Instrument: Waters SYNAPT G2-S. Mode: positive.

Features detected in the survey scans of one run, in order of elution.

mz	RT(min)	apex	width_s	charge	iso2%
205.163	12.34	3.3e2	1	-	-
229.048	12.34	2.8e2	1	-	-
111.092	12.34	2.5e2	1	-	-
446.268	12.34	3.4e2	1	-	-
446.263	12.35	2.7e2	2	-	-
175.627	12.36	2.5e2	1	-	-
104.071	12.36	1.9e2	2	-	-
194.118	12.36	2.3e2	2	-	-
229.051	12.37	2.6e2	2	-	-
171.113	12.38	2.6e2	1	-	-
175.626	12.39	3.2e2	2	-	-
491.279	12.39	2.7e2	1	-	-
229.048	12.39	2.3e2	2	-	-
150.112	12.39	2.2e2	1	-	-
205.161	12.39	1.9e2	2	-	-
331.212	12.41	2.6e2	1	-	-
345.281	12.41	3.4e2	1	-	-
194.119	12.41	3.0e2	1	-	-
447.246	12.44	3.2e2	2	-	-
171.149	12.45	4.1e2	3	-	-
279.092	12.48	3.2e2	1	-	-
331.715	12.48	2.9e2	4	-	-
147.011	12.49	3.1e2	3	-	-
492.278	12.49	2.7e2	4	-	-
325.211	12.49	2.6e2	1	-	-
345.281	12.50	3.7e2	1	-	-
171.113	12.50	2.6e2	1	-	-
158.012	12.51	3.1e2	1	-	-
325.160	12.51	2.2e2	1	-	-
111.093	12.52	3.1e2	1	-	-
634.308	12.53	1.9e2	1	-	-
448.254	12.53	3.5e2	1	-	-
171.113	12.53	2.8e2	1	-	-
176.128	12.53	2.3e2	1	-	-
558.317	12.53	1.9e2	1	-	-
331.212	12.54	2.4e2	1	-	-
69.034	12.54	2.1e2	1	-	-
492.279	12.55	3.0e2	3	-	-
503.282	12.55	1.9e2	1	-	-
170.128	12.57	2.7e2	2	-	-
514.296	12.57	2.1e2	1	-	-
274.178	12.57	2.9e2	1	2	-
446.274	12.58	2.4e2	1	-	-
205.162	12.60	4.0e2	4	-	-
158.012	12.60	2.6e2	1	-	-
129.103	12.61	2.0e2	1	-	-
171.112	12.62	2.6e2	3	-	-
279.090	12.62	2.5e2	1	-	-
345.280	12.62	4.3e2	1	-	-
111.091	12.62	3.0e2	1	-	-
175.627	12.63	3.5e2	1	-	-
345.285	12.63	2.4e2	1	-	-
171.149	12.65	3.8e2	6	-	-
104.071	12.65	2.5e2	1	-	-
331.213	12.66	3.8e2	3	-	-
448.247	12.66	2.0e2	1	-	-
492.275	12.66	3.8e2	2	-	-
111.091	12.66	3.6e2	2	-	-
503.277	12.66	2.3e2	3	-	-
158.012	12.67	3.2e2	5	-	-
194.117	12.67	2.6e2	6	-	-
171.112	12.70	2.7e2	3	-	-
139.123	12.70	2.0e2	4	-	-
189.057	12.70	2.1e2	3	-	-
111.092	12.71	3.6e2	1	-	-
170.128	12.72	3.9e2	1	-	-
176.127	12.73	2.0e2	2	-	-
308.708	12.74	2.2e2	2	-	-
150.113	12.75	2.8e2	2	-	-
492.279	12.77	2.8e2	3	-	-
171.112	12.77	2.7e2	3	-	-
345.282	12.77	4.0e2	8	-	-
448.251	12.77	3.9e2	3	-	-
513.308	12.77	2.2e2	2	-	-
301.677	12.77	1.9e2	1	-	-
279.094	12.77	1.9e2	1	-	-
331.714	12.77	3.8e2	1	-	-
477.263	12.77	2.4e2	1	-	-
104.071	12.78	2.4e2	2	-	-
279.092	12.79	2.4e2	1	-	-
448.255	12.79	2.3e2	2	-	-
111.092	12.79	2.8e2	2	-	-
448.247	12.80	3.1e2	2	-	-
558.315	12.81	1.9e2	2	-	-
345.283	12.81	3.9e2	1	-	-
194.118	12.81	2.2e2	1	-	-
171.112	12.82	2.8e2	1	-	-
150.112	12.84	3.3e2	1	-	-
171.113	12.85	3.3e2	1	-	-
244.642	12.85	2.5e2	1	-	-
194.115	12.85	2.2e2	1	-	-
136.061	12.85	2.1e2	2	-	-
175.625	12.86	4.5e2	2	-	-
558.319	12.86	2.2e2	3	-	-
447.271	12.86	2.0e2	3	-	-
147.011	12.86	4.1e2	2	-	-
492.278	12.87	2.2e2	9	-	-
111.092	12.88	2.6e2	3	-	-
365.208	12.89	2.5e2	4	-	-
421.234	12.89	2.0e2	4	-	-
359.163	12.92	1.9e2	1	-	-
170.130	12.93	2.8e2	3	-	-
175.626	12.94	4.3e2	4	-	-
361.178	12.94	2.1e2	1	-	-
171.113	12.94	2.2e2	3	-	-
124.039	12.95	2.0e2	1	-	-
104.070	12.97	2.1e2	2	-	-
205.161	12.98	4.0e2	1	2	-
111.092	12.98	2.8e2	3	-	-
477.261	12.99	2.5e2	3	-	-
171.149	12.99	3.5e2	2	-	-
194.117	12.99	1.9e2	3	-	-
124.025	13.00	2.0e2	3	-	-
331.212	13.01	3.9e2	2	-	-
492.278	13.01	2.6e2	4	1	-
199.179	13.01	2.0e2	2	-	-
170.127	13.02	3.5e2	2	-	-
205.162	13.02	4.2e2	2	-	-
129.103	13.02	2.2e2	1	-	-
244.642	13.02	2.1e2	2	-	-
447.267	13.03	2.1e2	3	-	-
308.708	13.03	2.2e2	3	-	-
421.232	13.04	2.1e2	3	-	-
432.206	13.04	1.9e2	1	-	-
171.113	13.04	2.9e2	1	-	-
274.179	13.04	3.2e2	2	-	-
448.255	13.05	4.2e2	3	-	-
492.280	13.05	2.9e2	2	-	-
308.234	13.05	2.5e2	1	-	-
359.162	13.05	2.0e2	3	-	-
331.213	13.05	4.2e2	1	-	-
171.149	13.06	3.9e2	1	-	-
244.641	13.06	2.3e2	2	-	-
111.092	13.07	3.1e2	1	-	-
205.161	13.07	4.3e2	3	-	-
421.235	13.08	3.5e2	1	-	-
331.212	13.08	3.5e2	2	-	-
558.318	13.08	2.1e2	1	-	-
448.254	13.08	3.0e2	1	-	-
150.112	13.09	2.0e2	6	-	-
175.625	13.10	4.0e2	1	2	-
447.269	13.10	2.4e2	1	-	-
158.013	13.10	3.2e2	5	-	-
111.093	13.10	4.4e2	2	-	-
308.706	13.11	3.1e2	2	-	-
274.179	13.11	2.0e2	3	-	-
345.286	13.14	2.7e2	2	-	-
104.070	13.14	2.0e2	3	-	-
136.062	13.14	2.0e2	2	-	-
268.177	13.15	2.4e2	1	-	-
558.321	13.15	2.8e2	1	-	-
331.214	13.16	3.3e2	1	-	-
136.076	13.16	2.1e2	1	-	-
189.058	13.16	2.1e2	2	-	-
634.312	13.16	3.0e2	1	-	-
345.282	13.17	4.3e2	5	-	-
448.252	13.17	3.3e2	3	-	-
279.093	13.18	2.2e2	6	-	-
194.117	13.18	2.0e2	2	-	-
171.150	13.19	4.4e2	1	-	-
331.212	13.19	2.7e2	2	-	-
448.260	13.20	2.2e2	2	-	-
492.279	13.21	2.8e2	2	1	-
171.114	13.21	2.9e2	3	-	-
170.128	13.23	2.1e2	2	-	-
333.148	13.23	2.0e2	2	-	-
104.071	13.23	2.3e2	3	-	-
365.208	13.24	2.0e2	2	-	-
150.112	13.26	2.2e2	3	-	-
121.098	13.26	2.0e2	1	-	-
111.092	13.26	3.0e2	3	-	-
448.255	13.26	2.6e2	2	-	-
447.272	13.27	2.3e2	1	-	-
421.235	13.28	3.1e2	1	-	-
244.643	13.28	2.4e2	3	-	-
170.130	13.28	2.1e2	2	-	-
205.162	13.28	4.1e2	4	-	-
448.257	13.29	2.2e2	1	-	-
150.113	13.29	2.1e2	2	-	-
634.311	13.29	2.1e2	1	-	-
331.717	13.29	2.0e2	1	-	-
361.178	13.29	2.2e2	2	-	-
189.057	13.29	2.7e2	2	-	-
170.128	13.29	2.1e2	1	-	-
463.246	13.29	1.9e2	6	-	-
513.309	13.30	2.2e2	3	-	-
256.967	13.30	1.9e2	2	-	-
448.251	13.30	3.0e2	1	-	-
194.117	13.30	2.7e2	1	-	-
205.663	13.31	2.1e2	1	-	-
291.141	13.31	2.8e2	1	-	-
129.103	13.31	2.5e2	4	-	-
492.280	13.31	2.6e2	2	-	-
477.261	13.32	2.3e2	3	-	-
256.962	13.32	1.9e2	2	-	-
448.249	13.32	2.9e2	3	-	-
325.212	13.33	2.3e2	2	-	-
345.282	13.36	4.1e2	4	-	-
175.627	13.37	3.4e2	3	-	-
170.128	13.37	3.2e2	1	-	-
447.246	13.37	3.9e2	1	-	-
345.278	13.38	2.7e2	2	-	-
156.076	13.39	2.3e2	1	-	-
136.061	13.39	2.1e2	4	-	-
274.179	13.41	2.9e2	1	-	-
308.707	13.41	2.7e2	3	-	-
171.113	13.41	2.6e2	1	-	-
447.271	13.41	2.4e2	2	-	-
448.251	13.43	2.4e2	4	-	-
503.277	13.43	2.2e2	1	-	-
477.260	13.45	2.2e2	3	-	-
157.975	13.46	1.9e2	1	-	-
150.113	13.46	2.6e2	2	-	-
176.127	13.46	2.2e2	2	-	-
104.071	13.46	2.1e2	1	-	-
324.204	13.46	2.0e2	1	-	-
158.012	13.47	3.6e2	2	-	-
111.092	13.47	3.1e2	1	-	-
244.639	13.49	2.6e2	1	-	-
447.271	13.49	2.3e2	4	-	-
513.309	13.50	2.1e2	1	-	-
491.283	13.50	3.9e2	1	-	-
331.213	13.50	2.8e2	1	-	-
558.317	13.51	2.5e2	4	-	-
279.090	13.52	2.0e2	2	-	-
345.281	13.52	3.9e2	1	-	-
421.239	13.52	2.8e2	1	-	-
205.664	13.53	2.4e2	4	-	-
170.127	13.53	2.6e2	1	-	-
274.179	13.53	2.5e2	1	-	-
194.119	13.53	2.3e2	1	-	-
176.128	13.53	2.0e2	3	-	-
492.282	13.54	3.6e2	6	-	-
194.117	13.55	2.4e2	4	-	-
158.997	13.57	3.2e2	3	-	-
345.278	13.57	2.7e2	3	-	-
477.263	13.58	2.0e2	3	-	-
513.313	13.58	1.9e2	1	-	-
492.276	13.58	3.0e2	4	-	-
345.282	13.59	3.9e2	4	-	-
292.140	13.59	2.8e2	1	-	-
136.062	13.60	2.8e2	1	-	-
59.061	13.60	1.9e2	1	-	-
175.625	13.60	4.1e2	1	-	-
291.140	13.62	3.6e2	2	-	-
331.213	13.62	3.4e2	2	-	-
421.233	13.63	2.2e2	2	-	-
150.112	13.63	2.1e2	2	-	-
205.164	13.64	3.6e2	2	-	-
111.091	13.64	3.3e2	2	-	-
104.071	13.64	2.2e2	3	-	-
274.179	13.65	2.1e2	1	-	-
447.272	13.65	2.0e2	1	-	-
256.964	13.65	2.2e2	2	-	-
292.140	13.65	2.0e2	1	-	-
258.115	13.65	2.0e2	1	-	-
513.310	13.65	2.2e2	3	-	-
129.102	13.65	1.9e2	1	-	-
158.012	13.65	3.8e2	1	-	-
421.239	13.65	2.7e2	3	-	-
147.011	13.66	3.6e2	1	-	-
279.091	13.68	2.3e2	1	-	-
331.719	13.68	1.9e2	2	-	-
291.140	13.68	2.9e2	2	-	-
448.250	13.69	2.3e2	2	-	-
634.319	13.69	2.1e2	2	-	-
229.047	13.69	4.1e2	1	-	-
345.281	13.69	3.3e2	2	-	-
171.112	13.69	2.8e2	2	-	-
492.276	13.70	3.2e2	1	-	-
448.255	13.70	3.2e2	2	-	-
274.178	13.71	1.9e2	3	-	-
331.220	13.73	2.6e2	1	-	-
634.312	13.73	2.0e2	2	-	-
171.113	13.74	2.8e2	5	-	-
244.643	13.74	2.2e2	1	-	-
448.260	13.75	1.9e2	3	-	-
308.233	13.76	2.0e2	6	-	-
194.117	13.76	2.7e2	3	-	-
205.662	13.79	2.6e2	3	-	-
463.243	13.79	1.9e2	4	-	-
331.213	13.80	3.5e2	3	-	-
125.108	13.80	3.0e2	1	-	-
448.252	13.80	2.8e2	3	-	-
492.276	13.80	2.8e2	3	-	-
111.092	13.81	3.1e2	2	-	-
104.070	13.82	3.0e2	1	-	-
331.714	13.83	2.7e2	1	-	-
331.210	13.84	3.0e2	1	-	-
308.232	13.84	1.9e2	1	-	-
170.128	13.85	2.6e2	6	-	-
388.179	13.85	1.9e2	1	-	-
274.180	13.85	2.1e2	2	-	-
634.319	13.85	2.6e2	2	-	-
292.140	13.85	2.3e2	1	-	-
559.324	13.86	2.4e2	1	-	-
150.113	13.86	2.3e2	4	-	-
298.107	13.86	2.1e2	2	-	-
104.071	13.86	2.2e2	2	-	-
158.013	13.86	2.2e2	3	-	-
514.294	13.87	2.1e2	1	-	-
331.211	13.88	3.3e2	2	-	-
331.714	13.88	3.1e2	2	-	-
477.262	13.88	2.8e2	1	-	-
158.996	13.89	4.4e2	1	-	-
147.010	13.89	4.2e2	1	-	-
194.119	13.89	1.9e2	1	-	-
292.139	13.89	1.9e2	1	-	-
111.092	13.90	2.9e2	2	-	-
324.208	13.90	1.9e2	1	-	-
634.313	13.90	2.7e2	2	1	-
171.112	13.91	2.0e2	3	-	-
274.180	13.91	3.4e2	5	-	-
448.253	13.91	3.3e2	1	-	-
124.024	13.91	2.8e2	1	-	-
388.179	13.92	2.2e2	2	-	-
513.307	13.93	2.0e2	1	-	-
279.094	13.93	2.7e2	1	-	-
171.149	13.94	4.0e2	1	-	-
492.277	13.94	2.8e2	5	-	-
171.115	13.94	2.2e2	1	-	-
308.708	13.94	1.9e2	5	-	-
331.212	13.95	3.0e2	1	-	-
448.254	13.96	3.8e2	2	-	-
104.071	13.96	2.0e2	7	-	-
158.012	13.96	3.1e2	5	-	-
170.128	13.96	2.9e2	1	-	-
514.297	13.97	2.0e2	1	-	-
176.126	14.01	2.4e2	3	-	-
331.218	14.01	2.0e2	2	-	-
244.642	14.01	2.2e2	1	-	-
194.117	14.02	2.0e2	4	-	-
331.212	14.02	3.3e2	1	-	-
205.161	14.03	4.4e2	1	-	-
477.264	14.04	2.2e2	6	-	-
558.318	14.04	2.5e2	2	-	-
634.320	14.04	2.1e2	1	-	-
171.113	14.05	2.1e2	3	-	-
514.292	14.05	2.4e2	1	-	-
463.242	14.06	2.2e2	1	-	-
325.215	14.06	2.1e2	2	-	-
308.234	14.07	2.6e2	1	-	-
421.235	14.07	2.7e2	1	-	-
150.113	14.08	2.3e2	1	-	-
244.642	14.09	2.4e2	3	-	-
111.092	14.09	3.2e2	1	-	-
229.047	14.09	2.8e2	1	-	-
558.319	14.10	2.2e2	2	-	-
448.255	14.11	4.1e2	2	-	-
171.112	14.11	3.9e2	1	-	-
447.271	14.12	2.2e2	2	-	-
403.235	14.12	2.0e2	2	-	-
634.314	14.12	2.0e2	3	-	-
176.126	14.13	2.4e2	1	-	-
205.163	14.13	4.4e2	6	-	-
308.705	14.14	2.5e2	2	-	-
345.278	14.14	2.3e2	3	-	-
147.011	14.15	3.2e2	1	-	-
448.249	14.15	3.0e2	2	-	-
274.178	14.16	3.5e2	1	-	-
463.242	14.16	1.9e2	3	-	-
634.313	14.16	2.5e2	1	-	-
171.149	14.17	4.5e2	4	-	-
136.062	14.17	1.9e2	4	-	-
149.024	14.18	1.9e2	2	-	-
244.640	14.18	2.5e2	2	-	-
158.012	14.19	3.5e2	1	-	-
477.258	14.19	2.8e2	2	-	-
421.234	14.19	2.7e2	4	-	-
279.092	14.19	2.0e2	7	-	-
634.323	14.20	2.0e2	3	-	-
175.628	14.23	2.5e2	4	-	-
171.114	14.23	2.2e2	4	-	-
158.013	14.24	2.7e2	3	-	-
298.107	14.24	1.9e2	1	-	-
448.251	14.24	3.4e2	1	-	-
175.625	14.25	3.9e2	2	-	-
421.234	14.25	2.9e2	1	-	-
194.117	14.26	2.7e2	1	-	-
634.316	14.26	2.5e2	1	-	-
274.180	14.27	3.2e2	1	-	-
447.270	14.27	1.9e2	1	-	-
244.643	14.27	1.9e2	1	-	-
331.212	14.29	2.8e2	5	-	-
492.278	14.29	3.9e2	2	-	-
170.129	14.29	2.2e2	4	-	-
136.062	14.29	2.0e2	2	-	-
111.092	14.30	2.6e2	1	-	-
104.070	14.30	2.1e2	3	-	-
274.177	14.31	3.1e2	2	-	-
171.149	14.32	3.3e2	1	-	-
148.014	14.33	2.0e2	1	-	-
463.247	14.33	2.2e2	4	-	-
421.235	14.34	3.0e2	1	-	-
634.320	14.34	2.3e2	1	-	-
325.212	14.35	2.5e2	1	-	-
150.113	14.35	2.2e2	4	-	-
176.125	14.36	2.4e2	1	-	-
279.095	14.36	2.7e2	2	-	-
492.278	14.37	2.4e2	5	-	-
